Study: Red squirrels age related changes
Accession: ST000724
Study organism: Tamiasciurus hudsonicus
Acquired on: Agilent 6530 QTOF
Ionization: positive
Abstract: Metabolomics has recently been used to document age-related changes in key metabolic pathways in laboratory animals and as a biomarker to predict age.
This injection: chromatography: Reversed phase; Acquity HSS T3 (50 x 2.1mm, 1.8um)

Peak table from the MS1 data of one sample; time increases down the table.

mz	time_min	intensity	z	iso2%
160.109	22.79	6.7e3	-	-
669.630	22.79	4.1e3	-	-
180.629	22.79	4.0e3	-	-
413.408	22.80	2.2e4	1	9
445.425	22.80	1.9e4	1	-
765.737	22.80	8.8e3	-	-
672.739	22.80	8.5e3	-	-
666.806	22.80	7.7e3	1	-
853.811	22.80	5.5e3	-	-
584.597	22.80	5.2e3	-	-
677.654	22.81	1.5e4	-	-
721.696	22.81	1.2e4	-	-
590.578	22.81	1.1e4	-	-
722.676	22.81	7.0e3	-	-
366.265	22.81	5.7e3	-	-
116.985	22.81	3.6e3	-	-
530.483	22.82	1.3e4	-	-
101.961	22.82	4.8e3	-	-
585.561	22.83	8.5e3	-	-
242.243	22.83	7.8e3	-	-
664.625	22.83	3.9e3	-	-
424.433	22.83	3.2e3	-	-
331.322	22.84	2.1e4	1	-
84.953	22.84	2.1e4	-	-
145.960	22.84	1.4e4	-	-
186.998	22.84	1.2e4	-	-
99.965	22.84	1.2e4	-	-
423.435	22.84	9.4e3	-	-
597.513	22.84	7.7e3	-	-
387.260	22.84	7.6e3	-	-
369.281	22.84	7.4e3	-	-
353.311	22.84	6.2e3	-	-
694.645	22.84	3.3e3	-	-
141.000	22.84	1.1e4	-	-
141.964	22.84	7.4e3	-	-
142.996	22.84	4.1e3	-	-
182.983	22.84	4.0e3	-	-
167.023	22.84	3.3e3	-	-
539.535	22.85	2.0e4	-	-
223.196	22.85	1.9e4	-	-
503.385	22.85	8.0e3	-	-
289.238	22.85	7.2e3	-	-
620.529	22.85	3.5e3	-	-
429.422	22.85	3.5e3	-	-
595.512	22.86	9.8e3	1	-
583.538	22.87	1.6e4	1	-
488.445	22.87	6.6e3	-	-
609.605	22.87	5.7e3	-	-
385.311	22.87	5.5e3	-	-
529.490	22.87	3.6e3	-	-
503.495	22.88	2.0e4	-	-
464.476	22.88	2.0e4	1	-
467.309	22.88	1.7e4	-	-
732.674	22.88	1.7e4	1	-
585.554	22.88	1.7e4	1	-
671.729	22.88	1.5e4	-	-
579.544	22.88	1.2e4	-	-
468.453	22.88	1.2e4	-	-
678.646	22.88	1.2e4	1	-
629.600	22.88	9.1e3	1	-
299.306	22.88	8.6e3	-	-
868.781	22.88	8.2e3	1	-
504.492	22.88	7.7e3	-	-
844.799	22.88	7.5e3	1	-
337.293	22.88	7.3e3	-	-
700.636	22.88	7.3e3	-	-
363.252	22.88	6.1e3	-	-
556.517	22.88	4.7e3	-	-
403.433	22.88	4.5e3	-	-
734.662	22.88	4.1e3	-	-
832.798	22.88	3.9e3	1	-
455.434	22.88	3.9e3	-	-
871.806	22.88	3.8e3	-	-
848.795	22.88	3.6e3	-	-
572.558	22.88	3.5e3	-	-
379.295	22.89	2.3e4	1	-
221.200	22.89	1.9e4	-	-
250.212	22.89	1.7e4	-	-
496.455	22.89	1.6e4	1	14
457.430	22.89	1.6e4	1	-
485.413	22.89	1.4e4	1	-
307.315	22.89	1.3e4	-	-
244.223	22.89	1.3e4	-	-
468.449	22.89	1.1e4	-	-
362.371	22.89	9.4e3	-	-
301.259	22.89	9.1e3	-	-
501.500	22.89	9.0e3	-	-
573.570	22.89	8.2e3	-	-
416.308	22.89	7.5e3	1	-
605.581	22.89	6.9e3	1	-
876.795	22.89	6.4e3	-	-
341.263	22.89	6.2e3	-	-
345.275	22.89	6.1e3	-	-
425.317	22.89	5.9e3	-	-
603.585	22.89	5.9e3	-	-
601.603	22.89	5.8e3	-	-
495.481	22.89	5.8e3	-	-
627.601	22.89	5.7e3	1	-
626.612	22.89	5.4e3	-	-
567.579	22.89	5.4e3	-	-
826.754	22.89	5.1e3	1	-
338.259	22.89	5.0e3	-	-
804.766	22.89	4.3e3	1	-
574.554	22.89	4.2e3	-	-
417.421	22.89	3.8e3	-	-
851.814	22.89	3.7e3	-	-
832.787	22.89	3.5e3	-	-
224.199	22.89	3.4e3	-	-
419.418	22.89	3.2e3	-	-
688.656	22.89	3.2e3	-	-
701.667	22.89	3.2e3	-	-
354.261	22.89	2.0e4	1	40
551.566	22.89	2.0e4	-	-
860.787	22.89	1.8e4	1	-
634.624	22.89	1.2e4	-	-
838.790	22.89	1.1e4	1	-
266.211	22.89	9.4e3	-	-
552.562	22.89	9.2e3	-	-
222.207	22.89	7.9e3	-	-
393.298	22.89	7.8e3	1	-
352.260	22.89	7.0e3	-	-
710.627	22.89	6.4e3	-	-
220.192	22.89	5.6e3	-	-
555.518	22.89	5.1e3	-	-
612.593	22.89	4.9e3	-	-
370.286	22.89	4.7e3	-	-
249.207	22.89	4.7e3	-	-
284.338	22.89	4.4e3	-	-
406.264	22.89	4.1e3	-	-
383.290	22.89	3.3e3	-	-
836.778	22.90	1.7e4	1	-
507.459	22.90	1.4e4	-	-
711.643	22.90	3.4e3	-	-
168.626	22.91	6.3e3	-	-
225.211	22.91	6.0e3	-	-
638.654	22.91	5.8e3	-	-
982.007	22.91	3.2e3	-	-
145.960	22.93	1.2e4	-	-
99.965	22.93	1.1e4	-	-
186.997	22.93	1.0e4	-	-
182.982	22.93	4.6e3	-	-
101.961	22.93	3.9e3	-	-
796.759	22.93	3.7e3	-	-
142.996	22.93	3.5e3	-	-
116.985	22.93	3.1e3	-	-
642.562	22.94	7.2e3	-	-
873.817	22.94	3.7e3	-	-
643.592	22.94	5.9e3	-	-
867.843	22.94	4.8e3	-	-
644.592	22.94	4.0e3	-	-
437.452	22.95	2.2e4	1	-
558.531	22.95	2.1e4	-	-
459.444	22.95	1.7e4	1	-
852.775	22.95	1.5e4	1	-
557.548	22.95	1.5e4	-	-
576.604	22.95	1.1e4	-	-
341.242	22.95	8.0e3	1	-
909.985	22.95	7.1e3	-	-
779.755	22.95	6.9e3	-	-
780.758	22.95	6.6e3	1	-
566.574	22.95	6.4e3	-	-
823.800	22.95	6.1e3	-	-
508.481	22.95	4.9e3	-	-
363.317	22.95	4.8e3	-	-
695.661	22.95	4.8e3	1	109
529.510	22.95	4.5e3	-	-
804.755	22.95	3.8e3	-	-
509.486	22.95	3.7e3	-	-
655.612	22.95	3.6e3	-	-
455.444	22.95	3.5e3	-	-
277.257	22.95	3.3e3	-	-
671.744	22.96	2.4e4	1	-
175.028	22.96	2.4e4	-	-
310.362	22.96	2.3e4	-	-
332.351	22.96	1.9e4	-	-
647.630	22.96	1.8e4	1	-
327.285	22.96	1.8e4	1	-
362.304	22.96	1.6e4	-	-
435.437	22.96	1.3e4	1	-
431.441	22.96	1.3e4	1	-
691.677	22.96	1.3e4	1	28
862.800	22.96	1.1e4	1	-
854.788	22.96	1.1e4	1	-
611.585	22.96	9.8e3	1	-
573.581	22.96	9.4e3	-	-
906.008	22.96	9.0e3	1	62
735.714	22.96	8.7e3	-	-
876.962	22.96	8.4e3	-	-
858.815	22.96	8.2e3	1	-
868.794	22.96	7.6e3	1	89
301.191	22.96	7.5e3	-	-
840.807	22.96	7.5e3	-	-
895.982	22.96	7.1e3	1	-
876.793	22.96	6.9e3	-	-
477.474	22.96	6.9e3	-	-
410.296	22.96	6.7e3	-	-
367.290	22.96	6.7e3	-	-
522.522	22.96	6.6e3	-	-
846.794	22.96	6.5e3	-	-
267.305	22.96	6.4e3	-	-
